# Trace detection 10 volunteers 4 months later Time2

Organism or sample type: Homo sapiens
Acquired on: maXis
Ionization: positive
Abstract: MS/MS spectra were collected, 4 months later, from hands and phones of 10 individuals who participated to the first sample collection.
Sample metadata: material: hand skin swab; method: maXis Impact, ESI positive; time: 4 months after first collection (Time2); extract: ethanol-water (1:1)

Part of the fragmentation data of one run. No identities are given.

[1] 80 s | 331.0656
157.0833 19
164.8446 20
169.0412 19
183.0974 100
185.0135 36
203.0175 38
251.0838 20
261.0645 20
276.1424 21
331.0668 49

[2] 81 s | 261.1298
129.0572 13
145.0479 12
183.1045 17
193.0002 14
196.0943 13
215.0307 13
219.0535 18
241.1306 14
244.0196 13
261.1302 100

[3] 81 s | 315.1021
91.0315 16
118.0452 17
134.0977 16
149.0616 22
150.0691 16
157.0876 21
169.0472 100
183.0990 16
266.0727 15
299.0552 23

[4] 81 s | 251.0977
118.0863 29
120.0823 27
143.1057 31
172.0562 37
173.0156 26
191.0631 27
193.0959 26
193.1485 30
209.0377 32
251.0989 100

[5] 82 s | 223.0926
122.0356 20
166.0299 16
167.0521 18
183.0967 32
189.1232 17
202.0078 17
214.0980 18
217.0698 17
221.0494 18
223.0927 100

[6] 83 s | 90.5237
79.0173 28
79.0964 6
84.9574 30
88.0219 100
88.0467 6

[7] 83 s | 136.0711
80.0320 13
89.0600 14
91.0545 17
92.0561 18
110.0653 22
114.9670 15
124.0336 20
127.0574 22
132.0431 16
136.0723 100

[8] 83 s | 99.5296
79.0168 73
89.0018 100

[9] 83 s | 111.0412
83.0459 100
88.0224 55
97.0037 64
99.0107 98
100.0116 83
100.0298 46
101.0097 49
102.0324 52
109.0175 46
111.0415 87

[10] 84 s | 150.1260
88.0113 4
110.0089 5
117.0377 6
121.0658 5
129.0551 5
132.0026 5
134.1002 5
135.1003 7
138.0422 6
150.1270 100

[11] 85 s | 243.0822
103.0764 40
125.0285 38
132.0774 41
140.1052 41
143.1106 47
175.0374 41
183.0981 68
197.0768 41
221.0236 63
243.0823 100

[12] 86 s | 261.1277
143.1001 69
184.9777 55
199.0598 100
201.0415 61
202.1012 50
207.0771 59
239.1231 71
243.1873 64
243.2245 49
244.1161 61
